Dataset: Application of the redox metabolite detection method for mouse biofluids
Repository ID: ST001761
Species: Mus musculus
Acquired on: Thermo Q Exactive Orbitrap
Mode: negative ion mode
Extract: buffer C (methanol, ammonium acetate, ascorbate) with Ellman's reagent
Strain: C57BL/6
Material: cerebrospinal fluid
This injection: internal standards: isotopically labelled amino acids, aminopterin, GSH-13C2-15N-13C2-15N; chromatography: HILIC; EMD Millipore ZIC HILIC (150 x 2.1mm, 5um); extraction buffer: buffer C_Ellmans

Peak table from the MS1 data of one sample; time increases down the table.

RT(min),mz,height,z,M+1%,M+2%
3.48,343.967,4.8e4,-,-,-
3.49,105.022,5.6e5,-,-,-
3.49,80.980,2.8e5,-,-,-
3.49,140.971,2.6e5,-,-,-
3.49,293.952,2.2e5,-,-,-
3.49,231.955,1.8e5,-,-,-
3.49,520.963,1.5e5,-,-,-
3.49,426.984,1.3e5,-,-,-
3.49,111.990,1.2e5,-,-,-
3.49,402.968,8.5e4,-,-,-
3.51,322.989,6.4e4,-,-,-
3.51,139.963,6.3e5,-,-,-
3.51,92.014,5.6e5,-,-,-
3.51,108.975,3.8e5,-,-,-
3.51,111.986,2.3e5,-,-,-
3.51,79.019,2.2e5,-,-,-
3.54,94.996,4.4e5,-,-,-
3.54,322.980,2.4e5,-,-,-
3.54,618.956,2.0e5,-,-,-
3.56,152.982,5.7e5,-,-,-
3.56,212.965,4.8e5,-,-,-
3.56,95.014,4.0e5,-,-,-
3.56,125.997,3.7e5,-,-,-
3.56,167.958,2.9e5,-,-,-
3.58,187.960,5.4e5,-,-,-
3.58,302.967,5.1e5,-,-,-
3.58,258.012,4.1e5,-,-,-
3.58,89.024,3.5e5,-,-,-
3.58,394.758,1.8e5,-,-,-
3.61,186.965,4.9e5,-,-,-
3.61,109.987,4.6e5,-,-,-
3.61,121.030,4.5e5,-,-,-
3.61,282.252,3.7e5,-,-,-
3.63,230.962,4.6e5,-,-,-
3.63,335.946,4.2e5,-,-,-
3.63,291.949,3.7e5,-,-,-
3.63,383.951,3.1e5,-,-,-
3.66,220.179,5.1e5,-,-,-
3.68,233.986,3.3e5,-,-,-
3.71,207.982,6.3e5,-,-,-
3.71,257.943,5.7e5,-,-,-
3.71,286.971,5.3e5,-,-,-
3.71,257.932,5.1e5,-,-,-
3.71,395.174,3.5e5,-,-,-
3.73,258.484,1.4e5,-,-,-
3.73,227.201,4.8e5,-,-,-
3.75,259.966,2.2e5,-,-,-
3.76,196.041,6.4e5,-,-,-
3.80,258.997,3.9e5,-,-,-
3.90,394.756,3.1e5,-,-,-
3.95,258.548,2.7e5,-,-,-
4.21,258.483,3.1e5,-,-,-
4.33,258.478,3.0e5,-,-,-
4.51,183.971,6.0e5,-,-,-
4.51,506.948,4.7e5,-,-,-
4.51,594.979,4.0e5,-,-,-
4.56,395.995,2.7e5,-,-,-
4.56,394.758,2.0e5,-,-,-
4.56,384.961,1.5e5,-,-,-
4.56,584.977,1.2e5,-,-,-
4.58,813.926,4.2e5,-,-,-
4.58,394.915,2.5e5,-,-,-
4.58,353.975,1.9e5,-,-,-
4.58,297.048,1.8e5,-,-,-
4.60,288.917,5.0e4,-,-,-
4.61,306.019,4.9e5,-,-,-
4.61,395.008,4.1e5,-,-,-
4.61,121.030,3.6e5,-,-,-
4.61,531.943,2.6e5,-,-,-
4.61,206.990,2.6e5,-,-,-
4.61,661.122,2.3e5,-,-,-
4.61,383.968,1.7e5,-,-,-
4.63,814.922,3.8e5,-,-,-
4.63,458.909,3.4e5,-,-,-
4.63,170.010,3.1e5,-,-,-
4.63,292.964,2.0e5,-,-,-
4.63,472.942,1.9e5,-,-,-
4.63,689.156,1.7e5,-,-,-
4.65,395.015,1.8e5,-,-,-
4.66,253.218,4.9e5,-,-,-
4.66,335.017,2.1e5,-,-,-
4.66,372.957,1.8e5,-,-,-
4.66,417.951,1.6e5,-,-,-
4.66,237.125,1.2e5,-,-,-
4.68,80.965,4.7e5,-,-,-
4.68,343.968,1.9e5,-,-,-
4.68,258.090,1.8e5,-,-,-
4.68,226.018,1.5e5,-,-,-
4.71,256.237,3.8e5,-,-,-
4.71,241.217,3.4e5,-,-,-
4.71,316.040,1.5e5,-,-,-
4.71,257.874,8.5e4,-,-,-
4.71,625.950,6.4e4,-,-,-
4.73,326.188,9.2e4,-,-,-
4.73,199.022,3.0e5,-,-,-
4.73,214.009,2.1e5,-,-,-
4.73,780.951,1.9e5,-,-,-
4.73,214.995,1.5e5,-,-,-
4.73,297.153,1.4e5,-,-,-
4.75,394.884,5.6e4,-,-,-
4.76,82.996,2.2e5,-,-,-
4.76,173.007,2.2e5,-,-,-
4.76,395.994,2.1e5,-,-,-
4.76,395.178,2.0e5,-,-,-
4.76,181.051,1.7e5,-,-,-
4.76,262.983,1.6e5,-,-,-
4.76,96.977,1.6e5,-,-,-
4.76,78.906,1.6e5,-,-,-
4.76,395.022,1.5e5,-,-,-
4.76,84.331,1.4e5,-,-,-
4.76,262.977,1.3e5,-,-,-
4.76,395.052,1.2e5,-,-,-
4.76,171.103,1.2e5,-,-,-
4.76,322.989,1.2e5,-,-,-
4.76,345.001,9.1e4,-,-,-
4.77,307.003,7.4e4,-,-,-
4.78,220.179,3.9e5,-,-,-
4.78,364.999,3.5e5,-,-,-
4.78,212.018,1.8e5,-,-,-
4.78,243.985,1.4e5,-,-,-
4.80,199.170,5.3e5,-,-,-
4.80,196.040,4.6e5,-,-,-
4.80,258.008,1.8e5,-,-,-
4.80,395.015,1.8e5,-,-,-
4.80,555.021,1.4e5,-,-,-
4.80,321.019,1.1e5,-,-,-
4.80,259.963,8.3e4,-,-,-
4.80,278.983,6.3e4,-,-,-
4.83,339.200,3.7e5,-,-,-
4.83,211.010,1.8e5,-,-,-
4.83,288.917,1.4e5,-,-,-
4.85,365.975,6.9e4,-,-,-
4.85,153.992,6.2e5,-,-,-
4.85,76.970,3.5e5,-,-,-
4.85,814.922,3.2e5,-,-,-
4.85,274.006,2.2e5,-,-,-
4.85,151.040,2.1e5,-,-,-
4.85,278.012,1.7e5,-,-,-
4.85,151.994,1.6e5,-,-,-
4.85,230.019,1.5e5,-,-,-
4.85,350.964,1.5e5,-,-,-
4.85,246.023,1.5e5,-,-,-
4.85,271.035,1.5e5,-,-,-
4.85,237.125,1.5e5,-,-,-
4.85,247.011,1.2e5,-,-,-
4.85,261.989,1.1e5,-,-,-
4.85,593.981,1.1e5,-,-,-
4.85,290.013,9.2e4,-,-,-
4.88,217.020,5.6e5,-,-,-
4.88,165.019,2.6e5,-,-,-
4.88,233.155,1.4e5,-,-,-
4.88,229.011,1.2e5,-,-,-
4.88,459.327,8.9e4,-,-,-
4.90,326.188,1.1e5,-,-,-
4.90,728.996,1.9e5,-,-,-
4.90,112.987,1.4e5,-,-,-
4.90,164.989,1.3e5,-,-,-
4.90,305.979,6.2e4,-,-,-
4.93,111.020,2.3e5,-,-,-
4.93,162.002,2.0e5,-,-,-
4.93,395.995,1.6e5,-,-,-
4.93,306.967,1.4e5,-,-,-
4.93,157.012,1.2e5,-,-,-
4.93,394.878,1.1e5,-,-,-
4.93,168.046,1.1e5,-,-,-
4.93,189.979,9.8e4,-,-,-
4.93,322.988,8.6e4,-,-,-
4.93,278.983,7.9e4,-,-,-
4.95,270.042,3.6e5,-,-,-
4.95,220.179,3.2e5,-,-,-
4.95,246.018,2.4e5,-,-,-
4.95,166.054,2.1e5,-,-,-
4.95,164.072,2.1e5,-,-,-
4.95,198.002,1.7e5,-,-,-
4.95,297.153,1.4e5,-,-,-
4.95,297.047,1.4e5,-,-,-
4.95,154.981,1.2e5,-,-,-
4.95,154.997,1.2e5,-,-,-
4.95,254.221,1.2e5,-,-,-
4.95,352.981,1.1e5,-,-,-
4.95,244.007,1.1e5,-,-,-
4.95,258.090,9.7e4,-,-,-
4.95,280.236,8.5e4,-,-,-
4.95,242.221,8.3e4,-,-,-
4.98,277.018,2.2e5,-,-,-
4.98,384.975,1.5e5,-,-,-
4.98,212.984,1.2e5,-,-,-
4.98,228.205,1.1e5,-,-,-
4.98,205.974,1.1e5,-,-,-
5.00,151.040,1.8e5,-,-,-
5.00,199.991,1.3e5,-,-,-
5.00,239.060,1.3e5,-,-,-
5.00,154.994,1.3e5,-,-,-
5.00,261.990,8.9e4,-,-,-
5.00,563.008,7.5e4,-,-,-
5.00,258.095,7.4e4,-,-,-
5.02,662.126,4.7e4,-,-,-
5.03,394.908,1.1e5,-,-,-
5.03,234.970,7.9e4,-,-,-
5.03,280.236,6.8e4,-,-,-
